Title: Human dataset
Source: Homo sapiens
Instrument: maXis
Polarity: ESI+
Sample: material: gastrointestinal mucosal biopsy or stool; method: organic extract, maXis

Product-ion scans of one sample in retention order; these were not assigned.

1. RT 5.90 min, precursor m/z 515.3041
            mz    rel_int (%)
      459.2396            100
      104.1045             43
      313.2672             27
      146.9787             18
      460.2430             10
      478.3186              9
      184.0691              4
      162.9430              4
      314.2704              4
      180.9535              3
      479.3232              3
      415.2145              3
      485.7650              3
      515.3036              3
      449.1897              3
      240.0951              2
      105.1070              2
      163.0121              2
      478.2510              2

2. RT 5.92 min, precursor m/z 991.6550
            mz    rel_int (%)
      496.3320            100
      497.3329             62
      184.0704             42
      104.1047             27
      991.6516             22
      478.3186             12
      498.3345              8
      479.3217              3
      497.0596              3
      599.4240              2
      185.0724              2
      510.3438              2

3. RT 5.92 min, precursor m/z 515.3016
            mz    rel_int (%)
      459.2379            100
      104.1044             51
      313.2662             31
      146.9782             18
      478.3176             11
      460.2404             10
      184.0690              7
      162.9427              5
      180.9534              4
      240.0941              4
      515.3023              3
      485.7679              3
      449.1854              3
      479.3218              3
      415.2098              3
      314.2708              2
      478.2486              2
      192.9512              2
      163.0117              2
      419.2455              2

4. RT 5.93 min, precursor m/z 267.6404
            mz    rel_int (%)
      162.9433            100
      184.0680             84
      118.9168             55
      136.9270             53
      104.1039             51
      192.9530             34
      154.9373             32
      112.9869             27
      124.9981             26
      180.9523             25
      163.0154             21
      166.0600             19
      226.0054             17
      131.0004             16
      198.9670             15
      185.0696             13
      102.9231             12
      135.9193             12
      172.9484             11
      227.0165             10
      143.0256             10
      104.1244             10

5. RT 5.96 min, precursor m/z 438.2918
            mz    rel_int (%)
      266.2811            100
      267.2831             22
      284.2905             20
      364.2562             13
      438.2910             11
      285.2921              7
      184.0676              5
      420.2836              5
       98.0979              5
      286.2917              4
       98.9819              3
      112.1107              3
      351.1580              3
      195.0336              2
      234.0935              2
       97.0971              2
      155.0100              2
      319.2222              2
      180.8842              2
      162.9386              2
      261.0754              2
      365.2577              2

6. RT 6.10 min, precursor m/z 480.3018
            mz    rel_int (%)
      339.2841            100
      308.2888             20
      340.2871             18
      155.0068              6
      184.0698              4
      309.2915              4
      341.2894              4
      104.1044              4
      216.0587              3
      265.2480              3
      135.1144              3
      121.0983              3
       98.9813              3
      149.1294              2

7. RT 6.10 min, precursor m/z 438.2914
            mz    rel_int (%)
      266.2802            100
      284.2898             18
      267.2828             14
      438.2905              6
      155.0067              5
      364.2547              5
      285.2928              4
      420.2792              4

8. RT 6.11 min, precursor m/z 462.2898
            mz    rel_int (%)
      417.2306            100
      176.9889             62
      418.2351             34
      195.0002             27
      399.2254             15
      337.2678             14
      120.9612             13
      249.8718             13
      400.2224             12
      419.2369             12
      145.9902             10
      266.2842              9
      164.0074              9
      284.2911              9
      437.1886              9
      460.2759              8
      310.2946              8
      140.0113              8
      349.0839              8
      123.0408              7
      267.8881              7
      203.2194              7

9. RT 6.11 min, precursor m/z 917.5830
            mz    rel_int (%)
      480.3001            100
      339.2834             92
      438.2899             65
      340.2866             26
      462.2892             25
      481.3029             22
      439.2925             15
      266.2790             12
      284.2892             10
      420.2767              9
      419.2476              9
      308.2890              8
      216.0602              6
      155.0076              6
      463.2913              6
      482.3064              4
      267.2831              3
      265.2488              3
      440.2938              3
      364.2553              3
      198.0480              3
      395.2468              2

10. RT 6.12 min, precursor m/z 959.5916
            mz    rel_int (%)
      480.3004            100
      339.2836             75
      462.2894             25
      481.3031             20
      340.2866             16
      419.2470              7
      308.2892              6
      463.2929              5
      216.0595              4
      482.3055              4
      155.0080              3
      438.2893              2
      265.2469              2
      341.2881              2
      522.3455              2

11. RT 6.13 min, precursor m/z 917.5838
            mz    rel_int (%)
      480.3005            100
      339.2839             98
      438.2906             56
      462.2894             27
      340.2857             23
      481.3028             21
      439.2931             13
      266.2793             13
      284.2892              9
      420.2787              8
      419.2469              8
      308.2891              7
      216.0594              6
      155.0078              5
      463.2921              5
      267.2824              3
      482.3048              3
      364.2530              3
      198.0492              2
      341.2899              2
      440.2941              2
      309.2912              2

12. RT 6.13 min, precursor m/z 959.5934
            mz    rel_int (%)
      480.3007            100
      339.2841             94
      462.2898             23
      481.3030             23
      340.2868             18
      522.3452             12
      419.2474              8
      308.2892              7
      216.0594              7
      463.2935              5
      482.3048              4
      184.0698              3
      265.2476              3
      155.0073              3
      523.3498              2
      341.2886              2

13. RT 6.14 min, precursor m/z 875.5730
            mz    rel_int (%)
      438.2895            100
      266.2790             49
      439.2920             26
      284.2895             19
      420.2799             14
      267.2807              9
      184.0704              7
      440.2978              6
      364.2566              6
      395.2481              6
      285.2928              5
      155.0072              5
      421.2840              5
      142.0250              3
      544.3610              2
      339.2824              2

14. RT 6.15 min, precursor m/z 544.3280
            mz    rel_int (%)
      485.2547            100
      104.1049             32
      486.2580             26
      146.9785             20
      339.2829             18
      544.3265             18
      184.0695              5
      487.2594              4
      441.2291              4
      176.9895              3
      340.2849              3
      488.2624              2

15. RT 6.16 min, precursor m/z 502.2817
            mz    rel_int (%)
      459.2393            100
      339.2825             38
      195.0009             18
      475.2029             15
      460.2438             13
      441.2304             13
      120.9643             11
      442.2327              9
      340.2885              8
      379.2760              7
      192.9503              7
      145.9953              7
      457.1993              7
      104.1052              7
      210.9647              6
      121.0999              6
      476.2118              6
      136.9313              6
      458.2022              6
      361.2646              5
      290.1530              5
      461.2498              5

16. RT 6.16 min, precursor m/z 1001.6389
            mz    rel_int (%)
      522.3464            100
      523.3490             25
      184.0698             20
      104.1047             11
      524.3513              6
      480.3371              5
      504.3339              5

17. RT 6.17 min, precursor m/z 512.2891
            mz    rel_int (%)
      327.2837            100
      184.0692             49
      328.2887             20
      155.0066             18
      340.2787             16
      173.0171              9
       98.9820              9
      339.2817              9
       95.0830              8
      104.1047              7
      341.2826              7
      253.2503              7
      124.9997              6
      106.0453              5
      109.1005              5
       97.1036              4
      329.2939              4
      475.2212              4
      137.1317              3
      153.1726              3
      318.7409              3
      107.0490              3

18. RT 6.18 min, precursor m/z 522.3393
            mz    rel_int (%)
      184.0683            100
      104.1030             39
      522.3367             27
      124.9949             16
      185.0691             12
      504.3247              9
      339.2759              8
      258.0999              5
      166.0559              4
      505.3273              2
      105.1057              2

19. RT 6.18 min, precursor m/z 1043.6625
            mz    rel_int (%)
      522.3356            100
      523.3375             26
      184.0663             21
     1043.6624             12
      104.1024             12
      504.3235              5
      524.3393              4

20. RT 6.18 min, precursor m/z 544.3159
            mz    rel_int (%)
      485.2446            100
      104.1024             30
      486.2473             26
      146.9754             22
      339.2758             17
      544.3148             16
      340.2784              5
      487.2492              5
      504.3221              3
      441.2177              3
      105.1051              2
      184.0665              2

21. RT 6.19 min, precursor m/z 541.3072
            mz    rel_int (%)
      485.2442            100
      104.1022             35
      339.2747             23
      146.9756             15
      486.2468             10
      504.3229              9
      184.0658              7
      475.1930              6
      240.0884              5
      441.2177              4
      541.3104              4
      511.7692              3
      505.3245              3
      340.2782              3
      180.9498              3
      162.9387              3
      504.2562              2
      105.1051              2
      476.1978              2
      512.2747              2

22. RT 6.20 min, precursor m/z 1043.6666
            mz    rel_int (%)
      522.3369            100
      523.3391             27
      184.0671             26
      104.1030             12
     1043.6635              9
      504.3263              5
      524.3416              4

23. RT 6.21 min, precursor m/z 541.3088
            mz    rel_int (%)
      485.2451            100
      104.1027             29
      146.9759             23
      339.2769             21
      184.0670              8
      504.3242              7
      486.2489              7
      475.1957              5
      340.2798              4
      441.2260              4
      511.7728              3
      504.2569              3
      162.9395              3
      541.3053              3
      105.1049              3
      240.0912              3
      180.9507              2
      505.3299              2
      321.1945              2
      445.1873              2

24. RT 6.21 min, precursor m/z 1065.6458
            mz    rel_int (%)
      544.3165            100
      104.1023             38
      545.3199             35
      485.2460             32
      522.3344             18
     1065.6451             16
      486.2462             12
      546.3213             12
      184.0667              6
      523.3381              6
      541.3027              4
      105.1069              3
      524.3447              3
      146.9761              3
      536.3438              3
      504.3177              2
      389.2882              2
      198.0762              2
      546.9722              2
      487.2488              2
      626.4439              2
      545.1736              2

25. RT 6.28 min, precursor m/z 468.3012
            mz    rel_int (%)
      327.2838            100
      328.2870             30
      296.2893             22
      155.0072             11
      297.2918              5
      109.0981              4
      253.2476              4
       98.9818              4
      329.2899              4
      173.0170              4
      407.2467              4
      327.3544              3
      142.0244              3
       95.0828              2
      216.0598              2

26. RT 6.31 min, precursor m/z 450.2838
            mz    rel_int (%)
      169.0197            100
      337.2636             99
      112.9975             82
      280.2888             37
      281.2982             33
      263.2303             31
      121.0984             29
       95.0823             21
      123.1135             21
       93.0652             16
      184.0682             16
      187.0350             16
      109.1035             16
      168.9475             16
      231.0760             16
      347.2625             16
      159.1128             16
      179.0995             16
      395.1508             16
      149.1278             15
      166.9743             15
      163.9419             15

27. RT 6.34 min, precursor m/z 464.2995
            mz    rel_int (%)
      292.2910            100
      310.3010             33
      293.2957             23
      464.3000             13
      390.2642             11
      446.2903             10
      311.3028              9
      155.0047              8
      294.2983              6
      391.2659              3
      142.0228              3
      109.0970              3
       98.9790              3
      140.0640              3
      312.3022              3
      121.0979              2
      447.2923              2
      184.0665              2
       96.0847              2

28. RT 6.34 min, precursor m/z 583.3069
            mz    rel_int (%)
      184.0687            100
      155.0061             90
      341.2950             32
      185.0723             13
       98.9812             11
      342.2967             11
      267.2588              7
      421.2607              7
      156.0092              6
      104.1020              5
       95.0815              5
      155.0354              5
      124.9953              4
      147.0692              4
      243.0171              4
      429.3069              4
      109.0978              4
      136.9224              3
      390.9941              3
      581.3443              3
      364.2529              3
      338.1411              3

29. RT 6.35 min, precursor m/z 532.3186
            mz    rel_int (%)
      473.2509            100
      146.9769             30
      327.2833             28
      474.2546             26
      389.2934             22
      104.1028             21
      532.3220             16
      471.2700             11
      121.0934             10
      391.2749             10
      472.2719              7
      358.3000              7
      203.1795              6
      328.2813              6
      390.2959              6
      142.0233              5
      429.2301              5
      216.0575              5
      105.0658              5
      392.2688              5
      475.2657              5
      478.3081              4

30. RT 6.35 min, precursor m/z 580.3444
            mz    rel_int (%)
      184.0677            100
      155.0056             35
      341.2946             15
      580.3436              8
       98.9815              6
      185.0691              6
      124.9967              4
      249.2513              4
      109.0966              4
      267.2568              3
      421.2566              3
      342.2957              3
      186.0714              3
      243.0177              3
      268.2601              2

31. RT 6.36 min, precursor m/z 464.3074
            mz    rel_int (%)
      292.2955            100
      310.3054             34
      293.2983             23
      464.3053              9
      155.0072              9
      390.2698              8
      311.3098              7
      446.2966              6
      294.3002              3
       98.9816              3

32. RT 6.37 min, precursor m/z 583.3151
            mz    rel_int (%)
      155.0081            100
      184.0703             62
      341.2993             34
      342.3032             14
       98.9825             13
      267.2627              8
      317.0580              7
      185.0730              6
      421.2649              5
      156.0115              5
      123.1150              4
      124.9961              4
      109.0256              3
      137.1310              3
      581.3571              3
       95.0836              3
      249.2562              3
      109.0980              3
      565.3052              2
      580.3538              2
      338.9539              2
      165.1615              2

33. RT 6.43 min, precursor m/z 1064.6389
            mz    rel_int (%)
      464.3123            100
      465.3159             36
      292.2986             18
      173.0189             14
      184.0731             13
      446.2978             11
      310.3099             10
      341.3052              7
      311.3129              7
      198.0544              6
      447.3084              5
      390.2681              5
      616.3630              4
      293.3039              4
      112.1433              4
      466.3207              4
      517.7744              4
       99.0837              4
      146.9731              3
      171.0078              3
      216.0634              3
      563.8040              3

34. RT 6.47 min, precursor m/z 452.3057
            mz    rel_int (%)
      280.2947            100
      298.3044             23
      281.2979             23
      452.3055             10
      155.0076             10
      434.2954              8
      378.2720              6
      299.3083              5
      184.0705              3

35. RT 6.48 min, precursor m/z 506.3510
            mz    rel_int (%)
      367.2770            100
      184.0692             55
      368.2793             34
      365.2949             34
      104.1039             32
      124.9978             21
      506.3501             20
      181.0236             18
      366.2994             16
      240.0974             14
      265.2507             14
       95.0830             11
       97.1020              8
      266.2490              8
      291.2629              7
      166.0566              7
      308.2828              7
      204.0252              6
      327.1353              6
      447.2193              6
      155.1100              5
      124.0112              5

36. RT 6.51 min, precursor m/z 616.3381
            mz    rel_int (%)
      433.2780            100
      557.2683             53
      146.9765             39
      434.2763             37
      184.0644             32
      558.2679             26
      317.1942             23
      321.2288             21
      616.3380             19
       99.0431             17
      441.2205             17
      227.1926             16
      539.9839             16
      442.2226             15
      411.2955             15
      239.2289             15
      228.1954             13
      159.0538             13
      433.3348             13
      140.0659             12
      319.2053             12
      320.2524             11

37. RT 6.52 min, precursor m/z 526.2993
            mz    rel_int (%)
      341.2958            100
      342.2984             20
      155.0058             15
      354.2898             11
      173.0157              8
       98.9808              6
      421.2584              4
      343.3012              3
      267.2602              3
      355.2936              2
      106.0460              2

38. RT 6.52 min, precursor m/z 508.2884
            mz    rel_int (%)
      367.2730            100
      368.2779             20
      184.0676             13
      247.2363              6
      111.1117              5
      124.9928              5
      109.0955              4
      308.2873              4
      104.1034              4
      265.2437              4
      149.1259              4
      135.1125              4
      369.2762              4
      121.0976              4
      107.0807              3
      177.1568              3
      280.2892              3
      155.0045              2
       95.0816              2
      123.1129              2
      227.1915              2
      506.3415              2

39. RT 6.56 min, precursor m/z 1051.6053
            mz    rel_int (%)
      341.3004            100
      526.3062             57
      421.2648             32
      508.2953             25
      342.3029             24
      527.3095             11
      155.0073             10
      354.2946              9
      106.0475              9
      422.2676              8
      260.0491              8
      509.2995              5
      343.3075              3
      267.2636              3
      173.0177              3
      528.3127              3
      355.2961              2

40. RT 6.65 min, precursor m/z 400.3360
            mz    rel_int (%)
      400.3344            100
      341.2640             20
      184.0693             11
      144.0995              9
      229.9220              9
      228.9756              9
      115.9598              8
      239.2341              7
      340.2224              7
      136.9297              6
      163.0118              6
      339.2146              6
      295.2171              6
       98.9598              6
      268.1393              5
      136.9778              5
      313.1973              5
      321.2084              5
      393.9682              5
      141.0250              5
      137.9216              5
      359.7913              4

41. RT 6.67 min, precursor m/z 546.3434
            mz    rel_int (%)
      184.0695            100
      341.2991             88
      461.2541             35
      146.9766             21
      267.2594             21
      462.2573             15
      343.3008             15
      194.9984             14
      443.2473             14
      546.3414             12
      459.2074             11
      477.2193             11
       93.0646             10
      488.2624             10
      478.3186              9
      363.2722              9
      147.1158              9
      161.9930              9
      104.1047              9
      218.0577              9
      211.9546              9
      308.0936              9

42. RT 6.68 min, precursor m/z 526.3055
            mz    rel_int (%)
      341.2996            100
      184.0702             49
      155.0085             21
      342.3028             19
      173.0180             14
      354.2958             13
       98.9825              6
      124.9987              5
      267.2641              5
      421.2664              5
      106.0463              3
      343.3057              3
      185.0747              3
      285.2728              2
      123.1157              2
      355.2980              2

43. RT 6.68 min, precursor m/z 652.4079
            mz    rel_int (%)
      184.0708            100
      477.3499             24
      652.4080             13
      185.0725             11
      137.0574              9
      341.3005              8
      478.3531              7
      378.2675              3
      124.9983              3
      138.0630              3

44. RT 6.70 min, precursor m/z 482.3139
            mz    rel_int (%)
      341.2971            100
      342.2996             17
      310.3025             14
      155.0061              4
      311.3058              3
      343.3017              2
      173.0163              2

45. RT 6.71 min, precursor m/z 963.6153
            mz    rel_int (%)
      482.3121            100
      341.2964             65
      464.3006             26
      483.3140             24
      342.2995             13
      421.2587              7
      310.3012              6
      465.3052              4
      216.0574              4
      484.3170              3
      155.0064              2

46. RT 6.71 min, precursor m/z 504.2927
            mz    rel_int (%)
      461.2513            100
      341.2951             46
      462.2537             22
      443.2427             17
      504.2942             13
      194.9974             12
      308.9363             11
      477.2134              9
      342.2976              9
      136.9276              7
      120.9626              6
      290.9258              5
      459.2004              5
      154.9339              5
      381.2862              5
      444.2471              4
      176.9879              4
      234.9013              4
      363.2809              3
      463.2616              3
      192.9530              3
      145.9931              3

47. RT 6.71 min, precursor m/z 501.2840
            mz    rel_int (%)
      461.2510            100
      341.2962             50
      443.2409             28
      477.2148             24
      136.9277             18
      308.9366             16
      194.9969             15
      459.2064             13
      364.9617             13
      462.2539             12
      290.9282             11
      192.9518             11
      210.9617              7
      478.2203              7
      346.9560              6
      495.2307              6
      342.2984              6
      272.9127              6
      363.2714              5
      120.9631              5
      234.9056              5
      460.2081              5

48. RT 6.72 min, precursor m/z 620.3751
            mz    rel_int (%)
      184.0683            100
      539.9920             58
      477.9767             18
      558.0018             18
      475.9821             14
      455.9743             13
      393.9597             11
      413.9634              9
      540.9929              8
      331.9456              7
      185.0721              7
      351.9529              6
      415.9627              6
      269.9305              5
      311.9388              4
      353.9453              4
      248.9742              4
      125.9866              4
      289.9375              4
      457.9690              4
      558.9991              3
      373.9533              3

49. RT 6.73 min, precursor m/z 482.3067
            mz    rel_int (%)
      341.2912            100
      342.2927             35
      310.2960             30
      155.0030              6
      311.2981              5
      343.2948              4
      173.0117              3
      216.0533              3
      267.2547              3
       98.9790              3
      341.8938              2

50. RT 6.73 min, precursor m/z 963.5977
            mz    rel_int (%)
      341.2899            100
      482.3028             89
      464.2915             30
      483.3049             29
      342.2925             21
      421.2511              8
      465.2949              6
      310.2954              5
      216.0524              5
      484.3055              5
      422.2528              2

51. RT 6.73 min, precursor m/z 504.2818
            mz    rel_int (%)
      461.2411            100
      341.2885             37
      462.2451             20
      194.9934             16
      443.2325             14
      477.2041             10
      504.2808              9
      342.2917              8
      444.2329              6
      120.9603              5
      463.2457              5
      290.9209              5
      381.2742              5
      459.1934              4
      308.9301              4
      136.9232              4
      176.9829              4
      478.2060              3
      210.9585              3
      252.9062              3
      192.9476              2
      343.2912              2

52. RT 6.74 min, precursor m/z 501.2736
            mz    rel_int (%)
      461.2411            100
      341.2881             49
      477.2054             32
      194.9936             17
      443.2315             16
      308.9302             16
      136.9244             15
      290.9211             11
      154.9341             10
      495.2152             10
      192.9487              9
      459.1927              9
      462.2427              9
      364.9532              8
      381.2813              8
      210.9564              7
      478.2058              7
      234.8960              6
      460.1968              6
      342.2928              6
      346.9436              6
      444.2320              4

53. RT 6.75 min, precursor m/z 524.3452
            mz    rel_int (%)
      184.0644            100
      524.3446             19
      104.1011             15
      341.2881             12
      185.0672              6
      124.9930              5
      506.3365              4
      258.0974              3
      342.2927              3

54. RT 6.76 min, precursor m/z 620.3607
            mz    rel_int (%)
      184.0643            100
      539.9795             40
      477.9636             18
      557.9871             16
      393.9508             10
      475.9706             10
      413.9556              9
      415.9529              8
      455.9635              8
      540.9791              7
      331.9371              7
      620.3560              5
      395.9438              5
      351.9416              5
      185.0672              5
      457.9594              4
      289.9295              4
      373.9476              4
      124.9931              3
      186.0695              3
      269.9246              3
      248.9673              3

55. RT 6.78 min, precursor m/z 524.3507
            mz    rel_int (%)
      184.0668            100
      104.1025             26
      524.3491             21
      124.9941              9
      185.0687              7
      341.2900              5
      506.3379              5
      258.0991              3
      166.0549              3

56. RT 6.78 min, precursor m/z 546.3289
            mz    rel_int (%)
      487.2573            100
      104.1017             23
      488.2609             23
      341.2899             17
      146.9751             15
      546.3282             14
      342.2934              4
      489.2619              3
      443.2357              3
      477.2070              3
      121.0596              3
      105.1030              2
      506.3403              2
      184.0652              2

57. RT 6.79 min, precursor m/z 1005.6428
            mz    rel_int (%)
      524.3478            100
      525.3509             28
      184.0654             18
      104.1015              9
      506.3373              4
      526.3523              3

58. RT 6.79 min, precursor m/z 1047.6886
            mz    rel_int (%)
      524.3491            100
      525.3512             26
      184.0653             21
     1047.6893             13
      104.1019             10
      526.3525              4
      506.3379              4

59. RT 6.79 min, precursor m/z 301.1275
            mz    rel_int (%)
      184.0653            100
      112.9849             55
      104.1016             35
      192.9478             34
      136.9247             34
      154.9354             31
      162.9388             29
      124.9927             20
      180.9478             19
      210.9581             18
      149.0296             16
      226.0044             15
      166.0541             13
      130.0187             12
      172.9394             11
      185.0619             10
      199.9647             10
      216.9725              9
      299.3289              9
      118.9153              8
      130.9928              8
      163.0085              8

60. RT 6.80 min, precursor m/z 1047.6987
            mz    rel_int (%)
      524.3538            100
      525.3552             30
      184.0675             26
      104.1030             16
     1047.6973             10
      506.3414              5
      526.3572              4
